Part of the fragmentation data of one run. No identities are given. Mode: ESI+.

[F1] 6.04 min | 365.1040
Tall (40-100%): m/z 327.0808
Medium (10-40%): m/z 185.0777 / 200.0170 / 226.8779 / 245.8345 / 247.0862 / 268.8842 / 316.7005 / 326.3485 / 327.3344 / 328.0849 / 339.1620 / 347.1784
Short (0-10%): m/z 346.3050

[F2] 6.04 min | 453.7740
Tall (40-100%): m/z 83.0429 / 173.1013 / 193.0551 / 237.0751 / 245.1069 / 338.3730 / 413.2626
Medium (10-40%): m/z 198.9545 / 285.0969 / 324.7797 / 355.7904 / 371.1569 / 371.1829 / 411.1782

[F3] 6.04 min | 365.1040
Tall (40-100%): m/z 327.0778
Medium (10-40%): m/z 205.0592 / 220.0059 / 226.8755 / 326.3407 / 326.9791 / 328.2141 / 347.1721
Short (0-10%): m/z 168.8718 / 317.0255 / 328.0844 / 345.9745 / 347.2657 / 349.1729

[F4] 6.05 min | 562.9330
Tall (40-100%): m/z 89.0608 / 95.0093 / 134.0838 / 149.1320 / 441.7969 / 441.8177 / 513.2017 / 523.5956
Medium (10-40%): m/z 152.1651 / 184.0461 / 198.0256 / 338.0518 / 431.3266 / 439.8030

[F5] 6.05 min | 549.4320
Tall (40-100%): m/z 166.0836 / 211.1504 / 415.2764 / 428.7321 / 484.0565 / 542.2325
Medium (10-40%): m/z 59.0502 / 363.0670 / 379.7932 / 394.9124 / 425.7504 / 428.0425 / 437.0269 / 541.3227

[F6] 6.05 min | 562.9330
Tall (40-100%): m/z 133.0865 / 441.8088 / 442.8020
Medium (10-40%): m/z 89.0701 / 177.1206 / 306.8430 / 376.3424 / 432.8728 / 440.8013 / 496.0914 / 517.1345 / 522.5905 / 523.5915 / 524.6142

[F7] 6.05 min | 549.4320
Tall (40-100%): m/z 89.0610 / 131.0649 / 207.1026 / 331.2254 / 335.8076 / 372.1754 / 377.7726 / 470.2764
Medium (10-40%): m/z 210.9218 / 307.8114 / 333.1823 / 389.7809 / 423.2027 / 503.1676

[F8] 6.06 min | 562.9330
Tall (40-100%): m/z 441.7980
Medium (10-40%): m/z 133.0886 / 158.0054 / 355.7111 / 368.8113 / 427.2810 / 435.2250 / 437.0735 / 442.8044 / 484.6536 / 514.7999 / 520.0331 / 522.6017 / 523.6033

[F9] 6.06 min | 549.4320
Tall (40-100%): m/z 89.0564 / 133.0917 / 177.1136 / 251.1258 / 265.0727 / 275.0622 / 289.7900 / 333.1978 / 339.8122 / 452.1513 / 503.1398
Medium (10-40%): m/z 88.0589 / 133.0755 / 503.2951

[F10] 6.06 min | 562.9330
Tall (40-100%): m/z 73.0304 / 441.8062 / 523.5946
Medium (10-40%): m/z 109.0969 / 133.0857 / 361.8486 / 368.0938 / 378.3073 / 441.7208 / 441.7868 / 522.5950 / 531.8089 / 533.4599 / 561.3610

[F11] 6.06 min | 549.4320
Tall (40-100%): m/z 89.0610 / 133.0888 / 319.1686 / 390.7153 / 471.3292 / 476.1859
Medium (10-40%): m/z 261.1748 / 289.0555 / 338.7122 / 341.3335 / 341.9789 / 393.7064 / 425.1527 / 469.5038

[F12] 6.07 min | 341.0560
Tall (40-100%): m/z 241.8819 / 259.8965 / 301.0806
Medium (10-40%): m/z 212.8643 / 215.0237 / 215.8672 / 230.0431 / 240.8873 / 243.8699 / 247.0587 / 258.9008 / 261.9013 / 302.0767 / 339.0630

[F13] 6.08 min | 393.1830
Tall (40-100%): m/z 164.8711 / 254.8635 / 254.8744 / 366.3881 / 393.1817
Medium (10-40%): m/z 115.9658 / 168.8736 / 206.0551 / 213.8794 / 250.0836 / 271.7858 / 310.8094 / 312.8088 / 312.9411

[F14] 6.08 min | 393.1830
Tall (40-100%): m/z 164.8783 / 271.7895 / 312.8020 / 354.3681 / 356.1606
Medium (10-40%): m/z 112.9705 / 113.9615 / 142.9749 / 208.9377 / 254.8657 / 313.8031 / 352.3230 / 353.1208 / 375.1630

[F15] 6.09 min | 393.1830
Tall (40-100%): m/z 164.8785 / 254.8679 / 271.7781
Medium (10-40%): m/z 73.0313 / 112.9638 / 196.0749 / 224.9116 / 270.8744 / 271.7935 / 281.1629 / 312.8130 / 353.1915 / 355.0587 / 381.3056

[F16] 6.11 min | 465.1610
Tall (40-100%): m/z 215.8911 / 278.7792 / 299.9281 / 367.8425 / 387.9250 / 440.2103
Medium (10-40%): m/z 252.8727 / 296.9987 / 343.1967 / 367.0015 / 403.3438 / 427.2214 / 437.1558 / 448.2769

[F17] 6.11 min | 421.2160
Tall (40-100%): m/z 321.1450
Medium (10-40%): m/z 146.9821 / 186.7868 / 196.0686 / 214.0045 / 247.1470 / 257.3067 / 322.1390 / 343.2408 / 364.6821
Short (0-10%): m/z 249.2889 / 346.6629 / 373.2726 / 401.7638

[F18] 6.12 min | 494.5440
Tall (40-100%): m/z 133.0859 / 155.0637 / 243.8889 / 318.1012 / 337.9168 / 370.6738 / 374.8170 / 408.2282 / 452.3300 / 479.2403
Medium (10-40%): m/z 141.9793 / 370.6934 / 412.1296 / 429.1888

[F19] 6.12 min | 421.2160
Tall (40-100%): m/z 321.1419
Medium (10-40%): m/z 146.9847 / 177.1668 / 221.0517 / 227.1529 / 322.1519 / 379.1772
Short (0-10%): m/z 209.0578 / 244.9914 / 289.8562 / 366.1516 / 377.1985 / 401.9883 / 406.2944

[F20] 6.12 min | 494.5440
Tall (40-100%): m/z 371.7108 / 372.7336 / 374.7166 / 390.2775 / 412.1268
Medium (10-40%): m/z 89.0617 / 141.0610 / 298.9348 / 317.7666 / 370.1033 / 370.6926 / 411.9946 / 413.1184 / 431.1301

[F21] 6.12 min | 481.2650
Tall (40-100%): m/z 481.2654
Medium (10-40%): m/z 89.0601
Short (0-10%): m/z 149.0320 / 177.1102 / 294.9606 / 295.0073 / 315.7848 / 319.7865 / 359.7058 / 361.8990 / 368.1706 / 383.8148 / 399.0337 / 461.2719

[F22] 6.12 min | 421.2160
Tall (40-100%): m/z 321.1461
Medium (10-40%): m/z 159.1126 / 176.0271 / 238.0470 / 300.8972 / 307.1821 / 321.1300 / 324.9474 / 351.0203 / 360.1107 / 379.2900 / 403.9737
Short (0-10%): m/z 299.9076 / 401.9783

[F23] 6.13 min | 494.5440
Tall (40-100%): m/z 74.9389 / 115.9632 / 173.0810 / 295.0119 / 300.1270 / 347.1117 / 412.1257 / 414.1489
Medium (10-40%): m/z 180.9587 / 192.0211 / 373.6821 / 374.6869 / 455.2226 / 460.3378

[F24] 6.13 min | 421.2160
Tall (40-100%): m/z 421.2123
Medium (10-40%): m/z 137.1358 / 221.0602 / 256.9302 / 277.9330 / 312.0994 / 321.1439 / 355.6979 / 383.4023 / 403.1629 / 403.9734
Short (0-10%): m/z 247.0136 / 403.3549 / 405.3844

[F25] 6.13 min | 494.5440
Tall (40-100%): m/z 133.0891 / 283.1794 / 370.6729 / 412.1173 / 412.1365 / 413.1343 / 447.6517
Medium (10-40%): m/z 194.0729 / 307.1358 / 372.7975 / 408.0741 / 411.8065 / 450.2907 / 460.9517

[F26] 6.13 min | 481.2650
Tall (40-100%): m/z 481.2645
Medium (10-40%): m/z 133.0882 / 315.7903
Short (0-10%): m/z 169.9721 / 283.1690 / 313.8099 / 353.0134 / 353.1657 / 396.8907 / 416.6582 / 423.4419 / 439.1701 / 440.2495 / 442.2610

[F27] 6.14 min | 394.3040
Tall (40-100%): m/z 315.8145 / 355.2182
Medium (10-40%): m/z 90.0588 / 115.9637 / 210.0222 / 254.8631 / 272.8994 / 356.2123
Short (0-10%): m/z 86.9419 / 230.9861 / 234.8276 / 255.8691 / 256.8901 / 341.0097

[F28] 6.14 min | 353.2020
Tall (40-100%): m/z 215.8637 / 254.8698 / 272.8838
Medium (10-40%): m/z 133.9328 / 164.8725 / 172.1124 / 210.8782 / 213.8988 / 233.8603 / 252.8769 / 255.8703 / 267.0057 / 311.1130 / 312.3277

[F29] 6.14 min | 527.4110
Tall (40-100%): m/z 133.0878 / 246.9443 / 366.6814 / 448.8304
Medium (10-40%): m/z 89.0566 / 117.0888 / 131.0707 / 200.0628 / 245.1342 / 349.1668 / 366.6985 / 389.7351 / 407.7195 / 483.1843

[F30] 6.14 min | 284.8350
Tall (40-100%): m/z 95.0826 / 102.9654 / 175.8602 / 216.8885 / 244.8925
Medium (10-40%): m/z 72.9354 / 111.1171 / 119.0524 / 155.0751 / 200.9124 / 229.9119 / 232.1853 / 245.1437 / 254.0708

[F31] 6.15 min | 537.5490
Tall (40-100%): m/z 282.2843
Medium (10-40%): m/z 184.0801 / 281.2941 / 282.2627 / 283.2832 / 299.2981 / 318.7918 / 364.7921 / 376.7059
Short (0-10%): m/z 299.3141 / 301.3279 / 363.8007 / 408.7790 / 454.7904

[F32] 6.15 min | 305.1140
Tall (40-100%): m/z 149.1308 / 156.8913 / 184.8864 / 267.0024
Medium (10-40%): m/z 57.0328 / 157.8899 / 192.9433 / 220.9005 / 262.1895 / 266.9788 / 267.1602 / 268.0522 / 289.0746 / 290.2120

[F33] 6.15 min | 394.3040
Tall (40-100%): m/z 115.9652 / 315.8180 / 355.2173
Medium (10-40%): m/z 74.9382 / 98.9641 / 111.0482 / 168.8694 / 254.8770 / 271.7827 / 272.7911 / 312.8103 / 313.8110 / 349.2408 / 356.2227

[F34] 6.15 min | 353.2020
Tall (40-100%): m/z 215.8678 / 254.8685 / 311.1104 / 312.3185
Medium (10-40%): m/z 179.1959 / 189.1694 / 210.8708 / 211.1295 / 231.8424 / 231.8593 / 255.8629 / 256.8934 / 266.9938 / 272.8826

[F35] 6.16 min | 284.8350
Tall (40-100%): m/z 155.0179 / 216.8905 / 245.8845 / 283.2880
Medium (10-40%): m/z 116.9900 / 141.0683 / 142.9385 / 148.9388 / 173.9771 / 214.8903 / 215.8940 / 245.0785 / 245.9743 / 260.1549

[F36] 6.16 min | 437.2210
Tall (40-100%): m/z 115.9678 / 210.1810 / 315.7894 / 315.8143 / 396.4236 / 397.4356 / 398.2239
Medium (10-40%): m/z 193.0512 / 283.2344 / 314.7543 / 317.7892 / 355.7879 / 356.7012 / 391.1364

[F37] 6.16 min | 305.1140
Tall (40-100%): m/z 266.9997
Medium (10-40%): m/z 139.1150 / 149.0186 / 156.8847 / 164.9918 / 236.9887 / 249.0047 / 261.1696 / 265.0627 / 265.0783 / 287.1207 / 287.1461 / 291.9140 / 305.1129

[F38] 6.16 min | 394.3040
Tall (40-100%): m/z 115.9657 / 254.8648 / 274.7917 / 312.8057 / 315.8039 / 315.8217 / 353.2371 / 355.2212
Medium (10-40%): m/z 115.9577 / 253.8947 / 287.7934 / 313.8148 / 314.8012 / 333.2577

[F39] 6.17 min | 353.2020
Tall (40-100%): m/z 215.8654 / 254.8686 / 312.3201
Medium (10-40%): m/z 98.1061 / 164.8803 / 182.8781 / 182.8872 / 210.8800 / 211.0065 / 212.8675 / 233.8555 / 285.0012 / 285.0175 / 285.0928

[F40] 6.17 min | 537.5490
Tall (40-100%): m/z 282.2818
Medium (10-40%): m/z 274.8113 / 281.2939 / 299.3068 / 318.7950 / 363.7908 / 364.7815 / 376.7128 / 453.7871
Short (0-10%): m/z 366.7832 / 408.7856 / 413.8038 / 454.7776 / 520.5167

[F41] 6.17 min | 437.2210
Tall (40-100%): m/z 115.9628 / 133.0923 / 315.8145 / 317.7910 / 396.3689 / 396.4135 / 396.4344 / 397.4258 / 398.2350 / 398.4351
Medium (10-40%): m/z 172.1064 / 287.7911 / 314.1645 / 382.0753

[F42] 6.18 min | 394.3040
Tall (40-100%): m/z 115.9629 / 313.8214 / 315.8113
Medium (10-40%): m/z 112.9681 / 155.0755 / 164.8733 / 210.8769 / 252.8742 / 255.0675 / 293.8692 / 295.2102 / 312.8115 / 312.8590 / 353.1997

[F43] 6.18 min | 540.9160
Tall (40-100%): m/z 376.7127 / 378.7114
Medium (10-40%): m/z 89.0612 / 115.0574 / 133.0815 / 265.0708 / 283.2885 / 346.7097 / 375.6932 / 375.7112 / 380.7202 / 415.2446 / 440.6598 / 441.7903

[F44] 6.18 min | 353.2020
Tall (40-100%): m/z 215.8665 / 254.8699 / 255.8720 / 256.8874 / 267.0027 / 312.3257
Medium (10-40%): m/z 146.1079 / 211.0588 / 212.1768 / 231.8700 / 252.8733 / 311.1140 / 313.3275 / 327.3145

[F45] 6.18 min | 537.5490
Tall (40-100%): m/z 281.2950 / 282.2801
Medium (10-40%): m/z 133.0835 / 299.2992 / 299.3151 / 318.7919 / 363.7886 / 365.7914 / 376.7118 / 408.7881 / 409.7815 / 410.8091 / 413.8040 / 453.7878

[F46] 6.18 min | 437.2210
Tall (40-100%): m/z 278.7870 / 287.7921 / 315.1749 / 315.7863 / 315.8126 / 396.4159 / 399.2238 / 419.2477
Medium (10-40%): m/z 115.9609 / 211.1922 / 268.7487 / 317.8108 / 355.7766 / 357.1425

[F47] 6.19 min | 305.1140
Tall (40-100%): m/z 149.0245 / 266.9966
Medium (10-40%): m/z 156.8938 / 175.1160 / 178.0044 / 182.8878 / 184.8581 / 184.8810 / 193.0478 / 204.9075 / 222.8581 / 223.9045 / 226.8700 / 277.1559

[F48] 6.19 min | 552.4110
Tall (40-100%): m/z 89.0586 / 177.1109 / 227.0892 / 307.1141 / 429.7289 / 438.2503 / 513.3757 / 525.2936
Medium (10-40%): m/z 133.0813 / 302.8035 / 341.0671 / 383.1755 / 445.2813 / 550.6248

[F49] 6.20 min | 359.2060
Tall (40-100%): m/z 88.0244 / 115.9659 / 163.0044 / 172.8785 / 258.8487 / 317.2030 / 325.0568
Medium (10-40%): m/z 150.9646 / 262.0729 / 271.1594 / 291.0324 / 319.1375 / 321.2712 / 341.2937

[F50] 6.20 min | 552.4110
Tall (40-100%): m/z 73.0294 / 171.1339 / 173.0834 / 177.1100 / 327.2012 / 333.1911 / 383.0217 / 408.7906 / 453.1627 / 496.0909 / 501.3059 / 511.1119 / 550.6008 / 550.6292

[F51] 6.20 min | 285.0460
Tall (40-100%): m/z 109.9709 / 155.0685 / 216.8768 / 216.8895 / 217.8851 / 244.0453
Medium (10-40%): m/z 135.0953 / 157.9739 / 172.1755 / 176.8607 / 200.8964 / 213.8912 / 256.0818 / 268.0078

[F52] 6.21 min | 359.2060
Tall (40-100%): m/z 112.9970 / 129.8823 / 163.0766 / 177.0019 / 217.8594 / 219.8708 / 234.9794 / 236.8539 / 258.8907 / 293.0365 / 303.8503 / 319.2346 / 340.6809 / 355.7330

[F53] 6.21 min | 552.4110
Tall (40-100%): m/z 73.0270 / 89.0632 / 95.0511 / 160.1215 / 267.0403 / 296.3318 / 299.3110 / 336.1481 / 377.2220 / 430.7041 / 461.1461 / 471.0652 / 508.3337 / 537.1907

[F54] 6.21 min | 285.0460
Tall (40-100%): m/z 243.2053 / 244.8860 / 268.9745
Medium (10-40%): m/z 117.9622 / 137.9594 / 155.0702 / 158.8599 / 175.8650 / 175.9532 / 188.8985 / 192.0230 / 209.9892 / 216.9982 / 245.1027

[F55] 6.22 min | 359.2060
Tall (40-100%): m/z 111.1168 / 197.1220 / 215.8710 / 217.8624 / 237.8300 / 248.1608 / 291.0413 / 319.0477 / 319.2232 / 321.9161 / 344.3380 / 345.1496
Medium (10-40%): m/z 262.9824 / 272.9265

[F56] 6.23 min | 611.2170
Tall (40-100%): m/z 355.0696 / 356.0693
Medium (10-40%): m/z 73.0485 / 221.0846 / 222.0851 / 267.0003 / 281.0500 / 282.0534 / 357.0673
Short (0-10%): m/z 268.0004 / 268.9966 / 283.0490 / 358.0720 / 400.9808

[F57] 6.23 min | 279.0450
Tall (40-100%): m/z 201.0483
Medium (10-40%): m/z 171.8666
Short (0-10%): m/z 155.8624 / 172.8681 / 202.0461 / 202.0577 / 238.0064 / 243.1166

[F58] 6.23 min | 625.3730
Tall (40-100%): m/z 607.3104 / 607.3443
Medium (10-40%): m/z 221.2254 / 285.0682 / 311.2935 / 367.0100 / 389.1906 / 474.7328 / 530.4254 / 540.2698 / 546.0468 / 608.3481 / 608.4353 / 609.3429

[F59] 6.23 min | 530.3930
Tall (40-100%): m/z 316.7938 / 361.7961 / 366.6872 / 368.6766 / 406.7970 / 450.9842
Medium (10-40%): m/z 133.0855 / 178.9979 / 368.8996 / 447.1606 / 448.7072 / 451.7799 / 490.3540 / 525.2860

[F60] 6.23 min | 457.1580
Tall (40-100%): m/z 74.0356 / 285.0721 / 285.0927 / 307.2342 / 330.7699 / 391.9810 / 411.1506
Medium (10-40%): m/z 188.0945 / 201.8806 / 316.7807 / 344.2206 / 356.7975 / 415.0621 / 416.2369

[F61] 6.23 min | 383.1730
Tall (40-100%): m/z 254.8676 / 341.0965 / 342.0974
Medium (10-40%): m/z 100.9696 / 176.9930 / 184.0352 / 201.8518 / 215.8655 / 255.8633 / 304.9071 / 341.1112 / 341.3608 / 343.0902 / 351.2315

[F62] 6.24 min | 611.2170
Tall (40-100%): m/z 267.0000 / 355.0697 / 356.0701
Medium (10-40%): m/z 73.0471 / 221.0854 / 222.0858 / 267.9983 / 281.0518 / 357.0720 / 400.9812
Short (0-10%): m/z 268.9919 / 282.0508 / 283.0540 / 415.0377

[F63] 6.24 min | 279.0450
Tall (40-100%): m/z 201.0470
Medium (10-40%): m/z 202.0506
Short (0-10%): m/z 165.0715 / 171.8679 / 173.0550 / 240.8869

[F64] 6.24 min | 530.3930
Tall (40-100%): m/z 133.0867 / 279.1919 / 316.7971 / 338.8402 / 361.7952 / 366.6856 / 406.7944 / 407.7141 / 451.7802
Medium (10-40%): m/z 161.0616 / 367.6917 / 369.6928 / 404.7998 / 458.3182

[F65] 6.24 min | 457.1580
Tall (40-100%): m/z 457.1630
Medium (10-40%): m/z 411.1693 / 422.1090
Short (0-10%): m/z 176.9949 / 257.8330 / 285.0942 / 295.2035 / 299.0388 / 300.3036 / 300.9910 / 343.9895 / 357.9167 / 400.9760 / 411.1290

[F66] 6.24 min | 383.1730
Tall (40-100%): m/z 215.8622 / 254.8704 / 256.8651 / 294.9438 / 341.0966
Medium (10-40%): m/z 160.9932 / 195.1624 / 215.0370 / 217.0506 / 226.8766 / 244.8853 / 257.0940 / 301.0837 / 326.9692

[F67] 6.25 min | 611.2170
Tall (40-100%): m/z 355.0694 / 356.0710
Medium (10-40%): m/z 221.0851 / 267.0005 / 267.9987 / 281.0502 / 357.0685
Short (0-10%): m/z 73.0475 / 147.0664 / 222.0890 / 282.0543 / 400.9883 / 415.0388 / 416.0424

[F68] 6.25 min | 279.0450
Tall (40-100%): m/z 201.0474
Short (0-10%): m/z 106.0812 / 162.9919 / 173.0561 / 195.9273 / 199.8554 / 202.0485 / 212.8920 / 213.8977 / 242.1197

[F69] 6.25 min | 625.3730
Tall (40-100%): m/z 361.1582 / 607.3065
Medium (10-40%): m/z 155.0648 / 171.1146 / 177.1085 / 349.0564 / 362.1652 / 376.9386 / 404.1328 / 435.3547 / 472.3282 / 548.3563 / 607.4947 / 610.5718

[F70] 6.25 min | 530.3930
Tall (40-100%): m/z 265.1671 / 316.7956 / 361.7998 / 366.6905 / 407.7114
Medium (10-40%): m/z 102.1249 / 133.0880 / 212.0464 / 315.7033 / 368.6790 / 406.7931 / 409.7180 / 451.7828 / 479.2676

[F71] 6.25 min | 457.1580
Tall (40-100%): m/z 187.1009 / 285.0913 / 411.1585 / 423.3966
Medium (10-40%): m/z 204.9547 / 224.0273 / 232.1825 / 256.9709 / 289.9027 / 327.8445 / 375.8041 / 401.9788 / 415.2396 / 442.3458

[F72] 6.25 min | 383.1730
Tall (40-100%): m/z 165.8817 / 254.8698 / 255.8664 / 341.0934 / 343.1072
Medium (10-40%): m/z 126.9887 / 179.1482 / 201.8696 / 202.0117 / 246.9506 / 256.8729 / 256.8857 / 281.1214 / 341.2747

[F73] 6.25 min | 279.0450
Tall (40-100%): m/z 201.0447
Medium (10-40%): m/z 156.8858 / 199.8521
Short (0-10%): m/z 169.1061 / 171.8658 / 172.8644 / 177.9123 / 201.2531 / 202.0501 / 216.8771

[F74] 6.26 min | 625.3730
Tall (40-100%): m/z 207.0293 / 362.1654 / 536.9841 / 606.2919 / 606.5611 / 607.3250
Medium (10-40%): m/z 89.0644 / 333.7016 / 378.8132 / 389.1676 / 431.1576 / 469.1044 / 506.2593 / 610.5789

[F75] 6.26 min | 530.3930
Tall (40-100%): m/z 316.7969 / 329.0723 / 361.7875 / 368.6818 / 406.7865 / 451.7879
Medium (10-40%): m/z 88.0721 / 175.0981 / 289.9599 / 366.6836 / 409.7088 / 420.2326 / 463.2585 / 484.1685

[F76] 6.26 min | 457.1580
Tall (40-100%): m/z 100.9671 / 173.0248 / 205.8589 / 210.0400 / 244.8241 / 298.8585 / 299.8907 / 358.9290 / 400.9846 / 411.1503 / 411.1698 / 411.3271 / 415.7897
Medium (10-40%): m/z 441.3291

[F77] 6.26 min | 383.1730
Tall (40-100%): m/z 254.8637 / 255.8582 / 341.0926 / 355.1597
Medium (10-40%): m/z 166.8880 / 169.9963 / 215.8600 / 247.0477 / 261.8629 / 301.1186 / 326.1901 / 342.0243 / 344.1038 / 367.3365

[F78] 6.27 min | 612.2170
Tall (40-100%): m/z 266.9997 / 355.0705 / 356.0693 / 357.0682
Medium (10-40%): m/z 221.0861 / 222.0839 / 223.0832 / 267.9982 / 281.0510 / 282.0503 / 283.0503 / 358.0791 / 401.9854
Short (0-10%): m/z 358.0579

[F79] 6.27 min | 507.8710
Tall (40-100%): m/z 426.1423
Medium (10-40%): m/z 195.1121 / 333.1939 / 384.1213 / 385.1097 / 385.8099 / 400.9913 / 425.1483 / 427.1477 / 428.1395
Short (0-10%): m/z 200.8953 / 262.1040 / 403.1399 / 444.1594

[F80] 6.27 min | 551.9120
Tall (40-100%): m/z 378.7321
Medium (10-40%): m/z 89.0662 / 93.0618 / 217.1099 / 217.1939 / 289.9318 / 365.3747 / 389.2491 / 425.7318 / 425.9969 / 432.1771 / 439.3076 / 535.9706 / 536.3051

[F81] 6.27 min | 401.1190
Tall (40-100%): m/z 119.9538 / 231.1704 / 273.1250 / 277.7903 / 278.7761 / 283.2585 / 284.2646 / 317.8115 / 318.8143 / 321.3951
Medium (10-40%): m/z 102.9571 / 345.0198 / 385.2387 / 386.6697

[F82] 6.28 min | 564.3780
Tall (40-100%): m/z 441.8085 / 522.5985
Medium (10-40%): m/z 184.0697 / 289.1202 / 299.3042 / 332.0626 / 367.7967 / 369.8074 / 390.8152 / 396.9878 / 441.7839 / 442.7865 / 442.8109 / 523.5997

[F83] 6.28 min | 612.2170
Tall (40-100%): m/z 355.0707 / 356.0710 / 357.0670
Medium (10-40%): m/z 73.0478 / 221.0845 / 222.0842 / 266.9972 / 267.9989 / 268.9955 / 281.0501 / 282.0536 / 283.0493 / 358.0703 / 402.9816

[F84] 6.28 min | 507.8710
Tall (40-100%): m/z 425.1520 / 426.1407
Medium (10-40%): m/z 89.0578 / 310.9265 / 384.1281 / 387.1021 / 400.9764 / 424.1410 / 428.1431 / 443.1628 / 444.1602 / 468.8580 / 485.8229
Short (0-10%): m/z 247.0855

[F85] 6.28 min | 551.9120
Tall (40-100%): m/z 133.0883 / 133.1035 / 239.2472 / 259.2076 / 333.1587 / 340.8000 / 363.7876 / 430.7251 / 472.2463
Medium (10-40%): m/z 87.0413 / 89.0583 / 410.9599 / 440.2166 / 495.9372

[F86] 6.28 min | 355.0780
Tall (40-100%): m/z 254.8685
Medium (10-40%): m/z 73.0469 / 123.0725 / 164.8708 / 215.8683 / 217.8674 / 231.8557 / 255.8675 / 256.8737 / 267.0051 / 269.0031 / 269.0687 / 272.8807 / 311.1050

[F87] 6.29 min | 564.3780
Tall (40-100%): m/z 441.7993 / 442.8094 / 522.5996
Medium (10-40%): m/z 177.1107 / 282.2751 / 289.1232 / 310.3253 / 442.7935 / 460.9612 / 461.9454 / 495.4067 / 507.8403 / 523.5917 / 533.4670

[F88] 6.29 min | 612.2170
Tall (40-100%): m/z 221.0832 / 281.0530 / 355.0696 / 356.0697 / 357.0688
Medium (10-40%): m/z 73.0474 / 222.0858 / 266.9993 / 268.0000 / 268.9983 / 282.0525 / 283.0539 / 358.0631 / 401.9873

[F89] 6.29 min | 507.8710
Tall (40-100%): m/z 425.1453 / 426.1371
Medium (10-40%): m/z 188.9812 / 383.1155 / 385.1106 / 400.9845
Short (0-10%): m/z 327.0491 / 360.0623 / 360.7466 / 384.1107 / 386.1182 / 387.1193 / 424.1379 / 425.3570

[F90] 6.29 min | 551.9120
Tall (40-100%): m/z 89.0616 / 181.0160 / 227.1937 / 261.9236 / 324.7240 / 346.1521 / 358.9751 / 377.2240 / 428.1245 / 428.7050 / 428.8145
Medium (10-40%): m/z 321.1304 / 321.7473 / 453.7876

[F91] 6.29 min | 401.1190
Tall (40-100%): m/z 234.0762 / 356.9637 / 362.1241 / 383.4098 / 394.2825
Medium (10-40%): m/z 110.0897 / 119.9619 / 275.7765 / 283.2620 / 288.9365 / 318.8126 / 319.0336 / 320.7888 / 359.1999

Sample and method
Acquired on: Xevo TQ MS
This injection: run type: blank
Study: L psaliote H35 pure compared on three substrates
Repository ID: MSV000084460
